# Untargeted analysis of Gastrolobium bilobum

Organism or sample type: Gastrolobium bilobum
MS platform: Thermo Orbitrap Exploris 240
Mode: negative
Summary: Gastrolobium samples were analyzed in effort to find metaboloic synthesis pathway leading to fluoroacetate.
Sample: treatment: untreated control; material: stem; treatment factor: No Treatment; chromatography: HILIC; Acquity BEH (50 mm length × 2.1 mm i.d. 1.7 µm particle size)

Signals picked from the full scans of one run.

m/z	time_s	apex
392.9046	137	9.8e4
161.0456	137	5.7e4
132.8678	138	6.0e5
512.8228	138	8.8e4
542.7964	138	1.1e5
234.7615	138	1.5e5
668.8160	138	5.4e4
236.7589	138	5.4e4
510.8592	138	2.3e5
68.9958	138	6.5e4
544.7967	138	6.3e4
630.8184	138	4.8e4
328.9681	138	4.6e4
232.7639	138	1.9e5
289.8692	138	1.7e5
608.8358	138	7.5e4
706.8133	138	6.4e4
310.9561	138	5.9e4
439.8176	138	4.6e4
460.9466	138	1.3e5
335.8746	139	3.0e5
238.8979	139	1.4e5
230.7663	139	1.3e5
283.9030	139	1.2e5
96.9602	139	1.1e5
446.8202	139	6.8e4
193.9077	139	5.6e4
260.9593	139	6.1e5
196.9761	139	1.5e5
346.8427	139	1.2e5
200.9863	139	9.3e4
243.8637	139	7.0e4
157.8718	139	6.7e4
229.0089	139	6.3e4
155.8742	139	1.1e5
532.8411	139	7.9e4
348.8434	139	6.1e4
293.0279	139	2.2e5
263.0173	139	1.1e5
207.0146	139	7.3e4
403.0262	139	5.9e4
586.8078	139	5.2e4
444.8197	139	1.8e5
159.9653	139	1.8e5
336.8873	139	1.2e5
434.8641	139	9.6e4
564.7788	139	9.5e4
235.9030	139	6.2e4
387.1146	139	4.6e4
317.0101	139	2.6e5
198.9178	139	7.5e4
254.9133	139	7.3e4
111.0087	139	6.9e4
157.9314	139	6.3e4
423.0546	139	5.8e4
277.0330	139	5.6e4
129.0193	139	5.2e4
466.8016	139	7.5e4
305.8850	139	5.1e4
662.7552	139	5.0e4
390.8705	140	3.2e5
249.9422	140	1.1e5
226.8013	140	8.5e4
267.9529	140	6.1e4
189.9403	140	5.3e4
163.0248	140	5.2e4
331.9842	140	4.0e5
325.0776	140	2.4e5
227.9368	140	1.5e5
273.9422	140	1.2e5
368.8246	140	7.7e4
481.0962	140	6.6e4
135.0299	140	5.0e4
294.8713	140	1.3e5
300.9966	140	1.3e5
173.0091	140	9.1e4
347.0255	140	6.7e4
203.9367	140	6.3e4
360.8810	140	6.2e4
93.0206	140	2.2e5
165.0404	140	1.9e5
147.0299	140	1.4e5
186.9341	140	7.9e4
143.9520	140	6.0e4
96.0203	140	4.5e4
233.9297	140	3.6e5
188.9416	140	1.7e5
185.9474	140	1.3e5
384.1229	140	8.3e4
175.9418	140	8.2e4
115.0037	140	7.4e4
179.0561	140	1.5e5
209.0667	140	6.3e4
189.9457	140	5.2e4
305.0490	140	3.7e5
128.9596	140	6.5e4
383.1196	141	4.7e5
362.8754	141	4.4e5
248.9218	141	1.2e5
408.8810	141	6.3e4
355.0458	141	1.7e5
192.0231	141	1.4e5
284.9159	141	9.2e4
227.0601	141	7.5e4
318.8537	141	6.5e4
168.9894	141	5.8e4
290.9524	141	5.8e4
258.9159	141	5.6e4
173.1045	141	1.4e5
316.8533	141	6.8e4
68.0016	141	1.2e5
182.9994	141	1.0e5
299.9192	141	1.0e5
288.9547	141	9.2e4
242.8998	141	5.9e4
311.0149	141	5.0e4
68.9960	141	1.3e5
146.9234	142	5.0e5
325.1845	142	4.6e4
296.8716	142	1.2e5
227.0531	142	5.3e4
311.1687	142	4.6e4
102.9336	142	2.1e5
348.8209	142	8.1e4
241.0120	142	6.8e4
490.7854	142	6.8e4
244.9002	142	4.7e4
486.7895	142	4.5e4
148.9188	142	3.9e5
340.8598	142	3.5e5
342.8549	142	2.8e5
148.9390	142	2.2e5
130.9397	142	1.2e5
346.8254	142	9.7e4
150.9344	142	9.5e4
196.9220	142	8.9e4
488.7888	142	6.1e4
338.8592	142	1.2e5
200.8904	142	9.9e4
104.9290	142	7.8e4
344.8512	142	7.1e4
100.9050	142	6.2e4
408.8463	142	5.7e4
410.8422	142	5.0e4
150.9164	142	4.6e4
93.0079	143	4.7e5
198.8948	143	2.1e5
414.8129	143	5.2e4
209.9190	143	5.3e4
193.9322	143	5.1e4
228.9825	143	4.9e4
266.8823	143	9.2e4
80.0016	143	5.7e4
82.0285	143	5.2e4
193.9267	143	5.2e4
199.0069	143	5.0e4
260.9163	143	9.1e4
344.8253	143	6.7e4
132.9918	144	5.8e5
82.9719	144	5.2e4
376.0554	144	5.1e4
79.0176	144	4.8e4
182.9992	144	1.2e5
159.8868	144	1.2e5
229.0087	144	7.1e4
227.0570	144	6.3e4
216.9285	144	1.0e5
289.0331	144	7.9e4
305.0491	144	6.8e4
232.9446	144	5.5e4
193.0604	144	6.9e4
383.1196	144	4.8e4
254.0518	144	1.2e5
161.8846	144	8.5e4
230.7664	144	7.8e4
314.9054	144	5.4e4
299.9193	144	4.7e4
192.8404	144	4.6e4
195.0511	145	2.0e5
310.8874	145	5.5e4
234.7614	145	9.2e4
182.9992	145	1.4e5
210.8841	145	7.9e4
227.0530	145	6.3e4
284.9159	145	6.3e4
100.9048	145	5.2e4
155.8742	145	8.9e4
157.8719	145	6.1e4
136.8630	145	6.1e5
182.9777	145	1.4e5
87.0087	145	1.8e5
232.7638	145	1.3e5
224.8035	146	9.3e4
164.9570	146	1.4e5
227.0595	146	6.5e4
366.9844	146	5.0e4
316.8533	146	7.6e4
259.0436	146	6.6e4
89.0244	146	6.1e5
332.8694	146	7.8e4
